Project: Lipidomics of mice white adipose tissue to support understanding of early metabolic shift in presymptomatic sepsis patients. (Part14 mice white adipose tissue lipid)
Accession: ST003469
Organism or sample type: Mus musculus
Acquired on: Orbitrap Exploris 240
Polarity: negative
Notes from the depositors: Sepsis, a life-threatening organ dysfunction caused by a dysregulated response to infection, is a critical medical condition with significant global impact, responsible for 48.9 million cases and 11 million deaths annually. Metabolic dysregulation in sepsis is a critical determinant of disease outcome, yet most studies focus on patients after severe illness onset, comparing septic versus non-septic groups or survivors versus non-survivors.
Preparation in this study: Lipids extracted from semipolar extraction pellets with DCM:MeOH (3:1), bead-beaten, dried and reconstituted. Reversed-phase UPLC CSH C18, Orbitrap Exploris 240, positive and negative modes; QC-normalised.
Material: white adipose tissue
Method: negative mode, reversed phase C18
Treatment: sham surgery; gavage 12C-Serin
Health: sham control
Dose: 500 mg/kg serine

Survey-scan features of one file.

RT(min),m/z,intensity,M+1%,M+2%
3.74,841.072,2.2e5,-,-
3.74,745.047,2.0e5,-,-
3.74,862.072,1.3e5,-,-
3.75,844.014,8.1e5,70,-
3.75,869.051,5.9e5,-,-
3.75,867.129,4.2e5,38,46
3.75,879.078,3.4e5,-,-
3.75,896.082,3.3e5,-,-
3.75,843.149,3.2e5,63,-
3.75,817.071,3.0e5,-,-
3.75,797.165,2.9e5,-,-
3.75,842.072,2.3e5,78,-
3.75,854.044,1.8e5,-,-
3.75,910.095,1.5e5,-,-
3.75,816.153,1.0e5,-,-
3.75,837.052,1.0e5,-,-
3.76,870.048,6.8e5,55,36
3.76,833.042,5.3e5,51,-
3.76,784.098,4.3e5,-,-
3.76,783.097,3.8e5,-,-
3.76,710.170,3.4e5,73,-
3.76,203.074,3.4e5,-,-
3.76,849.124,2.9e5,83,72
3.76,813.102,2.8e5,51,-
3.76,800.093,2.6e5,-,-
3.76,201.071,2.5e5,-,-
3.76,227.494,2.5e5,-,-
3.76,502.859,1.9e5,-,-
3.78,225.025,7.3e5,-,-
3.78,831.044,4.6e5,-,-
3.78,709.170,4.3e5,-,-
3.78,754.178,4.1e5,-,-
3.78,763.157,3.2e5,53,68
3.78,841.173,3.2e5,-,-
3.78,880.076,3.1e5,-,-
3.78,773.069,3.0e5,53,102
3.78,507.122,2.9e5,-,-
3.78,431.104,2.9e5,-,-
3.78,1418.267,2.0e5,120,-
3.78,888.052,1.9e5,-,-
3.78,816.029,1.8e5,-,-
3.78,790.175,1.8e5,-,-
3.78,800.104,1.4e5,-,-
3.78,845.060,1.4e5,-,-
3.78,1455.248,1.3e5,-,-
3.79,447.064,7.1e5,32,-
3.79,816.070,4.2e5,-,-
3.79,357.014,4.1e5,-,-
3.79,878.077,3.9e5,-,-
3.79,897.082,3.5e5,46,-
3.79,445.085,2.1e5,-,-
3.79,771.147,1.9e5,-,-
3.79,817.152,1.7e5,-,-
3.79,798.166,1.3e5,-,-
3.80,868.049,6.1e5,-,-
3.80,824.062,3.6e5,65,-
3.80,773.143,2.2e5,-,-
3.80,835.046,2.1e5,-,-
3.80,815.153,1.5e5,-,-
3.81,647.128,2.2e5,-,-
3.81,1346.243,2.0e5,117,-
3.81,671.118,1.9e5,-,-
3.82,832.044,3.5e5,-,-
3.82,669.120,3.1e5,-,-
3.82,815.030,3.1e5,-,-
3.82,645.130,3.0e5,-,-
3.83,725.121,7.7e5,67,44
3.83,754.076,6.8e5,62,45
3.83,734.018,6.6e5,61,102
3.83,578.141,2.3e5,34,54
3.83,852.047,1.4e5,-,-
3.83,570.109,1.4e5,46,32
3.83,855.048,9.5e4,54,-
3.84,568.112,2.2e5,-,-
3.86,232.764,9.6e4,-,-
3.89,341.049,2.3e5,-,-
3.89,303.939,1.6e5,-,-
3.91,784.068,7.5e5,63,54
3.91,595.101,6.0e5,49,40
3.91,755.115,5.8e5,66,50
3.91,723.123,1.1e5,58,-
3.91,722.126,9.4e4,-,-
3.91,748.147,9.4e4,65,44
3.92,804.013,1.2e5,67,69
3.92,795.983,1.0e5,58,42
3.92,793.985,8.9e4,70,-
3.94,305.936,1.0e5,-,-
3.95,494.106,1.0e5,-,-
3.96,210.950,3.9e5,-,-
3.96,504.135,1.1e5,27,25
3.97,256.955,3.3e5,-,-
3.97,261.892,1.9e5,-,-
3.97,299.002,1.7e5,-,-
3.97,263.889,1.3e5,-,-
3.97,783.113,1.2e5,58,-
3.97,313.968,1.0e5,-,-
3.97,207.976,8.7e4,-,-
3.98,221.842,4.4e5,-,-
3.98,715.126,4.4e5,62,52
3.98,493.242,2.1e5,-,-
3.98,831.094,2.0e5,58,40
3.98,841.988,2.0e5,50,34
3.98,850.017,1.5e5,64,65
3.98,839.990,1.5e5,82,-
3.98,416.074,1.1e5,31,-
3.99,229.874,1.7e5,-,-
4.00,502.138,1.8e5,-,-
4.02,574.147,3.3e5,30,-
4.02,584.177,1.2e5,36,-
4.02,571.286,1.1e5,-,-
4.02,593.159,1.1e5,41,65
4.03,590.210,3.3e5,30,35
4.04,818.447,1.1e5,-,-
4.05,671.099,4.4e5,66,45
4.05,775.040,2.4e5,-,-
4.05,519.103,2.0e5,-,-
4.05,755.115,1.8e5,-,-
4.05,777.037,1.6e5,-,-
4.05,757.115,1.1e5,48,-
4.05,352.853,1.0e5,-,-
4.06,202.079,6.1e5,-,-
4.06,803.104,6.0e5,-,-
4.06,731.066,5.1e5,69,65
4.06,804.105,5.0e5,77,39
4.06,505.051,4.4e5,44,28
4.06,219.892,3.4e5,-,-
4.06,849.111,1.9e5,66,60
4.06,495.221,1.6e5,32,-
4.06,744.137,1.3e5,67,45
4.06,474.192,1.2e5,-,-
4.06,743.139,1.2e5,-,-
4.07,448.099,6.1e5,20,11
4.07,454.134,6.0e5,19,59
4.07,784.068,5.1e5,74,55
4.07,641.107,5.0e5,-,-
4.07,642.108,3.5e5,56,24
4.07,412.192,3.3e5,29,-
4.07,667.141,3.2e5,61,40
4.07,229.921,2.8e5,-,-
4.07,468.186,2.1e5,16,70
4.07,203.087,2.0e5,-,-
4.07,421.226,1.8e5,-,-
4.07,402.163,1.8e5,42,34
4.07,504.116,1.8e5,32,83
4.07,821.117,1.6e5,61,102
4.07,464.163,1.2e5,-,-
4.07,491.359,9.7e4,-,-
4.07,283.264,9.6e4,-,-
4.07,650.458,8.8e4,-,-
4.07,248.961,8.7e4,-,-
4.07,265.148,8.7e4,-,-
4.08,721.126,5.7e5,72,89
4.08,383.189,4.4e5,-,-
4.08,748.146,3.6e5,69,51
4.08,221.889,3.1e5,-,-
4.08,685.151,3.1e5,59,46
4.08,384.197,2.6e5,-,-
4.08,445.238,1.3e5,-,-
4.08,787.067,1.2e5,45,45
4.08,239.903,1.1e5,-,-
4.08,442.111,1.1e5,-,-
4.08,428.187,1.1e5,-,-
4.08,223.886,1.1e5,-,-
4.08,445.085,9.8e4,46,32
4.09,655.159,5.8e5,58,40
4.09,774.039,3.2e5,-,-
4.09,776.037,2.6e5,-,-
4.09,731.156,2.4e5,61,50
4.10,756.115,1.1e5,-,-
4.10,778.036,1.0e5,39,-
4.10,727.122,8.9e4,-,-
4.12,231.917,1.7e5,-,-
4.12,922.078,1.0e5,90,104
4.14,808.036,7.2e5,62,106
4.14,470.121,4.7e5,24,101
4.14,297.047,4.3e5,-,-
4.14,812.032,3.7e5,48,-
4.14,431.032,2.8e5,36,28
4.14,474.115,1.4e5,-,-
4.14,593.122,1.4e5,-,-
4.14,461.116,1.3e5,46,-
4.14,480.150,1.1e5,-,-
4.14,594.122,9.1e4,-,-
4.14,371.065,8.7e4,-,-
4.15,510.197,6.9e5,28,62
4.15,546.174,6.2e5,23,93
4.15,828.095,5.6e5,82,54
4.15,550.168,1.9e5,21,-
4.15,521.082,1.6e5,53,35
4.15,719.149,1.4e5,72,69
4.15,816.072,9.2e4,68,-
4.16,492.109,1.2e5,27,-
4.16,520.226,1.2e5,51,-
4.16,655.068,1.0e5,48,-
4.17,745.117,2.6e5,64,57
4.17,512.166,1.2e5,23,-
4.17,271.921,9.7e4,-,-
4.17,667.194,9.4e4,43,-
4.17,859.109,8.7e4,71,65
4.18,768.109,4.1e5,58,39
4.18,711.161,1.7e5,55,43
4.18,772.134,1.6e5,56,67
4.18,844.036,1.3e5,69,58
4.18,756.082,1.0e5,61,-
4.18,798.033,9.7e4,51,99
4.19,752.047,8.0e5,41,16
4.19,738.023,5.4e5,48,109
4.19,744.048,3.1e5,56,79
4.19,742.018,3.1e5,48,-
4.19,771.058,1.1e5,-,-
4.19,834.004,1.0e5,43,81
4.19,773.056,8.7e4,44,-
4.20,217.866,2.7e5,-,-
4.20,225.897,2.3e5,-,-
4.20,239.949,2.0e5,-,-
4.20,433.871,8.8e4,-,-
4.21,215.868,4.2e5,-,-
4.21,209.834,2.0e5,-,-
4.21,803.104,1.5e5,-,-
4.21,805.105,1.0e5,46,-
4.22,205.840,5.9e5,-,-
4.22,734.018,1.7e5,60,93
4.28,820.064,4.3e5,-,-
4.28,418.071,1.1e5,-,-
4.29,808.037,4.9e5,66,103
4.29,799.141,4.8e5,57,48
4.29,819.067,3.3e5,-,-
4.29,828.095,1.6e5,72,-
4.29,822.064,1.5e5,-,-
4.29,813.033,1.2e5,-,-
4.34,834.005,2.2e5,73,84
4.34,305.936,1.1e5,-,-
4.34,844.035,1.1e5,84,-
4.34,815.081,1.0e5,64,59
4.34,204.974,1.0e5,-,-
4.35,297.869,8.7e4,-,-
4.38,924.037,7.1e5,80,90
4.38,341.049,2.5e5,-,-
4.38,789.144,1.8e5,67,71
4.38,938.090,1.8e5,94,95
4.38,934.065,1.6e5,-,-
4.38,798.128,1.4e5,-,-
4.38,313.968,1.1e5,-,-
4.38,201.802,9.4e4,-,-
4.39,936.064,1.1e5,43,-
4.39,931.061,1.1e5,-,-
4.40,905.978,7.2e5,63,59
4.40,903.980,4.9e5,65,-
4.40,257.819,1.5e5,-,-
4.40,975.967,1.1e5,69,67
4.40,912.015,1.1e5,-,-
4.40,849.111,9.6e4,83,45
4.41,905.113,7.2e5,76,66
4.41,803.105,3.9e5,77,63
4.42,930.059,1.6e5,-,-
4.42,935.067,1.1e5,-,-
4.42,879.122,1.1e5,-,-
4.42,929.057,1.0e5,-,-
4.43,871.008,1.1e5,46,-
4.43,913.015,9.2e4,-,-
4.45,860.066,7.3e5,73,55
4.45,831.113,6.3e5,68,67
4.45,818.066,4.7e5,76,91
4.45,875.142,3.3e5,-,-
4.45,886.013,2.2e5,73,-
4.46,876.143,3.0e5,63,42
4.46,797.126,2.7e5,-,-
4.46,888.011,2.7e5,49,49
4.46,828.096,1.9e5,66,55
4.46,824.145,1.5e5,68,55
4.47,203.087,3.3e5,-,-
4.47,800.143,2.0e5,-,-
4.47,834.032,1.7e5,63,-
4.47,722.049,1.5e5,-,-
4.47,723.050,1.2e5,50,-
4.47,203.074,1.2e5,-,-
4.47,778.966,1.1e5,50,65
4.47,1322.143,1.1e5,64,96
4.47,1097.202,1.0e5,-,-
4.47,793.009,1.0e5,-,-
4.47,867.051,1.0e5,-,-
4.47,731.022,9.9e4,-,-
4.47,866.050,9.9e4,-,-
4.47,297.047,9.7e4,-,-
4.47,813.032,9.7e4,-,-
4.47,737.999,9.7e4,-,-
4.47,420.841,9.3e4,-,-
4.47,739.010,8.9e4,-,-
4.47,739.052,8.8e4,-,-
4.48,780.044,6.4e5,48,39
4.48,824.004,5.0e5,62,73
4.48,761.997,4.2e5,47,-
4.48,639.128,4.0e5,45,33
4.48,593.122,3.4e5,51,33
4.48,813.975,3.4e5,58,109
4.48,798.097,3.0e5,-,-
4.48,778.050,2.7e5,-,-
4.48,779.046,2.6e5,-,-
4.48,772.026,2.5e5,64,-
4.48,799.101,2.4e5,75,-
4.48,786.998,2.4e5,64,94
4.48,718.995,2.3e5,52,73
4.48,769.148,2.3e5,67,45
4.48,683.134,2.0e5,58,42
4.48,1189.248,1.6e5,-,-
4.48,729.025,1.6e5,-,-
4.48,805.075,1.5e5,-,-
4.48,801.048,1.4e5,63,53
4.48,1098.201,1.4e5,102,-
4.48,1187.251,1.2e5,110,-
4.48,1332.174,9.1e4,114,-
4.48,722.990,9.1e4,-,-
4.48,868.050,9.1e4,-,-
4.48,736.005,8.9e4,-,-
4.48,858.020,8.8e4,-,-
4.49,704.026,3.4e5,65,-
4.49,746.026,1.9e5,68,-
4.49,953.122,1.7e5,79,87
4.49,776.971,1.5e5,-,-
4.49,751.968,1.4e5,62,-
4.49,489.829,1.2e5,-,-
4.49,771.108,1.1e5,-,-
4.49,737.010,9.2e4,-,-
4.50,695.130,4.7e5,49,37
4.50,706.023,4.1e5,50,34
4.50,714.054,2.9e5,70,81
4.50,695.994,1.2e5,44,81
4.50,693.997,1.0e5,-,-
4.52,255.822,1.7e5,-,-
4.52,586.166,1.1e5,-,-
4.52,584.168,9.9e4,40,-
4.53,594.197,9.8e4,30,70
4.53,818.487,9.4e4,42,-
4.54,219.845,6.4e5,-,-
4.54,346.177,4.4e5,21,-
4.56,223.839,1.0e5,-,-
4.64,744.047,1.4e5,56,85
4.66,848.058,2.7e5,74,96
4.66,303.939,1.7e5,-,-
4.66,829.135,1.2e5,58,50
4.67,858.087,2.3e5,72,61
4.70,207.837,5.9e5,-,-
4.73,704.026,3.1e5,49,73
4.73,714.054,1.8e5,-,-
4.73,697.128,9.9e4,-,-
4.73,708.021,8.8e4,-,-
4.74,695.129,2.2e5,-,-
4.77,943.069,5.0e5,-,-
4.77,889.049,4.2e5,-,-
4.77,909.063,2.4e5,-,-
4.77,923.141,2.0e5,-,-
4.77,915.090,2.0e5,-,-
4.77,919.163,1.4e5,-,-
4.78,918.032,6.9e5,78,-
4.78,944.066,6.0e5,62,41
4.78,880.060,5.0e5,47,-
4.78,952.095,4.7e5,59,53
4.78,970.100,3.4e5,64,61
4.78,906.061,3.3e5,-,-
4.78,899.081,2.5e5,-,-
4.78,900.118,2.5e5,-,-
4.78,889.172,2.1e5,-,-
4.78,864.193,1.6e5,-,-
4.79,847.086,3.9e5,70,95
4.79,434.871,2.6e5,-,-
4.79,845.164,2.6e5,-,-
4.79,925.141,1.9e5,-,-
4.79,294.885,1.8e5,-,-
4.79,943.145,1.7e5,-,-
4.79,201.053,1.2e5,-,-
4.80,297.047,6.4e5,-,-
4.80,872.185,4.2e5,-,-
4.80,915.191,3.6e5,37,-
4.80,203.074,3.5e5,-,-
4.80,837.174,3.2e5,59,72
4.80,960.072,2.9e5,73,73
4.80,581.140,2.5e5,-,-
4.80,297.153,2.3e5,-,-
4.80,638.833,1.7e5,-,-
4.81,890.091,3.8e5,75,-
4.81,828.195,3.8e5,-,-
4.81,857.116,3.2e5,66,85
4.81,783.189,3.0e5,73,-
4.81,201.071,3.0e5,-,-
4.81,908.060,2.6e5,-,-
4.81,227.496,1.7e5,-,-
4.81,505.123,1.7e5,-,-
4.82,878.158,6.4e5,34,-
4.82,942.068,5.6e5,-,-
4.82,906.110,4.6e5,-,-
4.82,941.146,2.2e5,78,-
4.82,570.846,2.2e5,-,-
4.82,847.161,2.2e5,-,-
4.82,887.114,2.1e5,-,-
4.82,924.142,1.9e5,-,-
4.83,871.184,3.7e5,-,-
4.83,848.161,2.0e5,-,-
4.83,418.894,9.5e4,-,-
4.84,922.027,7.3e5,56,-
4.84,905.061,4.4e5,-,-
